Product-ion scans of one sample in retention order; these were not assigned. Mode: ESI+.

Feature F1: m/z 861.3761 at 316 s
{"mz": [107.070,111.044,149.071,155.070,156.073,173.081,175.050,175.086,193.097,213.102,217.107,219.076,231.112,241.097,259.107,261.133,281.113,303.133,323.113,365.170,433.206,861.376],
 "intensity": [7,24,38,100,8,32,8,10,31,10,45,46,8,6,41,10,6,8,12,29,20,7]}

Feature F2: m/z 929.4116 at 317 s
{"mz": [83.050,101.060,111.044,127.075,129.055,155.070,156.074,158.117,173.081,217.107,218.110,219.076,220.080,261.133,263.103,281.113,325.139,389.180,433.206,434.210,435.173,649.306],
 "intensity": [7,4,17,5,6,100,9,4,27,35,4,40,5,7,3,6,4,5,15,4,4,6]}

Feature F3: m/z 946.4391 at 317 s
{"mz": [83.050,111.044,129.055,149.071,155.070,156.074,173.081,215.121,217.107,218.110,219.076,220.079,259.107,261.133,263.102,281.113,389.180,433.206,434.209,435.184,649.305,929.412],
 "intensity": [7,17,6,5,100,9,30,4,41,6,43,5,5,8,4,7,7,21,5,5,10,6]}

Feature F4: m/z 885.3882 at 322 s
{"mz": [83.050,107.071,111.044,127.075,129.055,149.071,155.070,156.073,173.081,217.107,218.110,219.076,220.080,261.133,263.102,281.113,325.139,389.180,433.206,435.175,605.279,885.384],
 "intensity": [6,3,17,4,6,6,100,9,34,34,4,45,6,9,5,7,6,10,11,5,5,4]}

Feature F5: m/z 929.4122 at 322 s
{"mz": [83.050,89.060,107.070,111.044,127.075,129.055,155.070,156.073,173.081,217.107,218.110,219.076,220.079,261.133,263.102,281.113,325.139,389.180,433.206,434.209,435.174,649.306],
 "intensity": [6,3,5,20,4,4,100,8,28,40,5,47,5,9,4,8,7,6,19,5,5,8]}

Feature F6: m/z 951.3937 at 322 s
{"mz": [155.070,217.107,219.077,473.198,759.339,777.352,907.407,908.405,951.393],
 "intensity": [1,1,1,1,1,1,2,1,100]}

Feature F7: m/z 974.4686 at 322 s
{"mz": [83.050,107.071,111.044,129.055,155.070,156.073,173.081,217.107,218.110,219.076,220.079,261.133,263.102,281.113,325.139,389.180,433.206,434.210,435.174,649.306,650.309,929.411],
 "intensity": [5,6,16,5,100,8,32,46,5,51,6,12,5,11,7,8,29,6,8,13,5,8]}

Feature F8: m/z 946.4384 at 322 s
{"mz": [83.050,107.070,111.044,155.070,156.073,173.081,199.096,217.107,218.110,219.076,220.079,261.133,263.102,281.113,325.139,389.180,433.206,434.210,435.174,484.183,649.306,929.410],
 "intensity": [6,5,17,100,9,29,4,42,5,47,6,10,4,10,8,7,22,5,6,4,10,5]}

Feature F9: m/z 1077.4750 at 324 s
{"mz": [83.050,111.044,129.055,149.071,155.070,156.073,173.081,175.050,175.087,193.097,213.102,217.107,219.076,231.112,241.097,259.107,261.133,303.133,323.113,365.170,433.206,581.270],
 "intensity": [7,21,7,31,100,8,28,7,9,26,10,33,34,6,6,32,7,7,7,19,12,5]}

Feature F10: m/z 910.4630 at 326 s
{"mz": [83.050,101.060,111.044,127.075,129.055,155.070,156.074,173.081,199.096,217.107,218.110,261.133,389.180,433.206,821.380,865.405,866.409,910.463],
 "intensity": [5,2,14,3,3,100,6,24,3,27,2,4,6,9,4,27,9,6]}

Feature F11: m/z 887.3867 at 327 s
{"mz": [155.072,887.387],
 "intensity": [1,100]}

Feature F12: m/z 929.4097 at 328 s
{"mz": [83.050,107.071,111.044,127.075,129.055,155.070,156.074,173.081,199.096,217.107,218.110,219.076,220.079,261.133,263.102,281.113,325.139,389.180,433.206,434.210,435.174,649.306],
 "intensity": [7,4,19,4,4,100,9,28,4,35,4,43,5,8,4,6,6,6,16,4,4,6]}

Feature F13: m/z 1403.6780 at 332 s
{"mz": [83.050,101.060,111.044,127.075,129.055,155.070,156.073,173.081,199.096,217.107,218.110,261.133,389.180,433.206,477.232,649.306,865.406],
 "intensity": [7,2,15,4,5,100,7,26,3,27,2,8,5,11,3,6,3]}

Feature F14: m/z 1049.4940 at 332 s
{"mz": [83.050,101.060,111.044,123.080,127.075,129.055,147.065,147.080,155.070,156.074,173.081,174.087,175.078,199.096,217.107,218.113,229.107,261.137,345.154,389.181,433.206,434.211],
 "intensity": [9,4,34,3,4,12,4,3,100,8,34,3,5,4,28,3,10,3,3,8,10,3]}

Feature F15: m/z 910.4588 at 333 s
{"mz": [83.050,101.060,111.044,127.075,129.055,155.070,156.074,173.081,174.084,199.096,217.107,218.110,261.133,389.180,433.206,434.210,821.379,865.405,866.408,910.454],
 "intensity": [6,2,14,4,4,100,11,25,2,3,26,3,5,7,8,2,3,15,4,3]}

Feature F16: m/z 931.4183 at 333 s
{"mz": [83.050,103.077,111.044,114.092,127.077,129.055,155.070,156.074,157.077,158.119,173.081,174.085,217.107,218.114,219.076,220.080,261.136,270.320,281.118,433.216,434.216,931.413],
 "intensity": [1,2,4,1,1,1,16,4,1,1,5,1,5,2,4,1,1,2,1,2,1,100]}

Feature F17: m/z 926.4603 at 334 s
{"mz": [83.050,101.060,111.044,127.075,129.055,155.070,156.074,173.081,199.096,217.107,218.110,261.133,389.180,401.180,433.207,477.233,605.279,649.307,865.406,866.409,909.432,910.435],
 "intensity": [6,3,16,3,6,100,7,31,4,29,3,8,8,3,10,3,2,3,4,2,6,4]}

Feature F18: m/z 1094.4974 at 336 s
{"mz": [83.050,111.044,149.071,155.070,156.074,173.081,175.087,193.097,213.102,217.107,219.076,231.113,241.097,259.107,261.133,303.134,323.113,365.170,433.207,581.271,1077.475,1078.479],
 "intensity": [5,20,30,100,8,26,7,25,5,31,33,8,7,32,6,7,5,21,9,5,8,6]}

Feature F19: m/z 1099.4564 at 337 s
{"mz": [83.051,111.044,149.073,155.070,156.075,173.081,217.107,219.076,389.188,405.166,433.206,647.253,689.309,717.296,759.347,777.367,925.441,926.430,933.399,951.410,952.412,1099.457],
 "intensity": [2,4,2,22,1,5,6,5,2,1,3,1,2,1,1,2,2,1,2,2,1,100]}

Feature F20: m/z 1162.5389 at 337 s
{"mz": [83.050,107.071,111.044,127.075,129.055,155.070,156.073,173.081,199.096,217.107,218.110,219.076,220.080,261.133,263.102,281.113,325.139,389.180,433.206,434.210,435.174,649.306],
 "intensity": [6,3,16,4,5,100,9,27,4,34,3,37,4,7,4,5,4,6,15,3,4,7]}

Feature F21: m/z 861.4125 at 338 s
{"mz": [83.050,89.060,103.076,111.045,123.092,129.055,149.071,155.070,156.073,158.117,173.081,193.097,213.101,217.107,219.076,259.108,261.134,270.315,271.318,365.170,433.207,861.407],
 "intensity": [3,1,3,7,4,1,5,23,2,2,7,2,2,8,3,3,2,57,9,2,2,100]}

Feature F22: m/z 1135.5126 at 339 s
{"mz": [83.051,103.077,111.045,129.055,155.070,156.075,173.083,217.109,270.315,271.319,285.013,399.168,469.213,473.207,615.269,685.313,689.312,690.319,759.358,831.376,1135.513],
 "intensity": [1,2,1,1,4,1,1,1,13,4,1,1,1,2,1,1,2,1,2,1,100]}

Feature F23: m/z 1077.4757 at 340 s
{"mz": [83.050,111.044,129.055,149.071,155.070,156.074,173.081,175.050,175.087,193.097,213.102,217.107,219.076,231.113,241.097,259.107,260.111,261.133,303.133,323.113,365.170,433.206],
 "intensity": [7,23,6,30,100,7,29,7,8,25,8,33,35,7,6,36,5,6,8,9,19,12]}

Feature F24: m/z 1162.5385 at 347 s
{"mz": [83.050,107.070,111.044,127.075,129.054,155.070,156.073,173.081,199.096,217.107,218.110,219.076,220.079,261.133,263.102,281.112,325.138,389.180,433.206,434.209,435.174,649.305],
 "intensity": [6,3,17,4,5,100,8,27,3,32,3,38,4,7,4,5,5,5,12,3,4,6]}

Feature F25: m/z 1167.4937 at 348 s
{"mz": [111.045,155.070,156.076,173.081,217.110,219.076,473.210,594.239,689.311,993.464,1123.500,1124.524,1167.492],
 "intensity": [1,6,2,2,1,2,1,1,1,1,2,1,100]}

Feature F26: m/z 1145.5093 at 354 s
{"mz": [83.050,111.044,113.060,127.075,129.055,155.070,156.076,173.081,199.096,217.107,218.110,219.076,220.080,261.133,263.102,281.112,325.139,389.180,433.206,434.210,435.183,649.305],
 "intensity": [7,17,3,4,6,100,11,26,4,30,4,32,4,7,3,4,6,6,14,3,4,5]}

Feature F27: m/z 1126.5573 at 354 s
{"mz": [83.050,111.044,113.060,127.075,129.055,155.070,156.073,173.081,174.084,199.096,217.107,218.110,261.133,389.180,433.206,649.306,1081.506,1082.509],
 "intensity": [7,15,2,4,5,100,9,24,2,3,24,3,4,5,6,2,6,3]}

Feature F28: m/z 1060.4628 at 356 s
{"mz": [83.050,91.929,101.060,103.077,111.045,114.092,123.093,127.076,129.056,149.073,154.915,155.070,156.075,158.119,173.083,193.099,217.110,219.078,259.111,455.197,887.398,1060.465],
 "intensity": [2,1,1,5,3,1,1,1,1,1,1,14,1,1,3,1,4,1,1,1,1,100]}

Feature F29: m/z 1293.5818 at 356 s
{"mz": [83.050,111.044,129.055,149.071,155.070,156.073,173.081,175.087,193.097,213.102,217.107,219.076,231.112,241.097,259.107,260.111,261.133,303.133,347.160,365.170,389.181,433.206],
 "intensity": [7,21,5,26,100,8,26,7,22,5,28,29,7,8,31,5,6,8,5,18,5,9]}

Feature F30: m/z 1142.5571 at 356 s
{"mz": [83.050,101.060,111.044,127.075,129.055,137.060,155.070,156.074,173.081,199.096,217.107,218.110,261.133,389.180,433.206,605.279,649.306],
 "intensity": [7,2,16,5,5,2,100,7,26,3,26,2,5,6,8,2,3]}

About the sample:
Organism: Homo sapiens
MS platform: Q Exactive
Run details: a blank or control run
Study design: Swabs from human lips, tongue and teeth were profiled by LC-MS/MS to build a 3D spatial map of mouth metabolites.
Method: C18 RP-UHPLC, Q Exactive, positive mode
Material: mouth swab
Title: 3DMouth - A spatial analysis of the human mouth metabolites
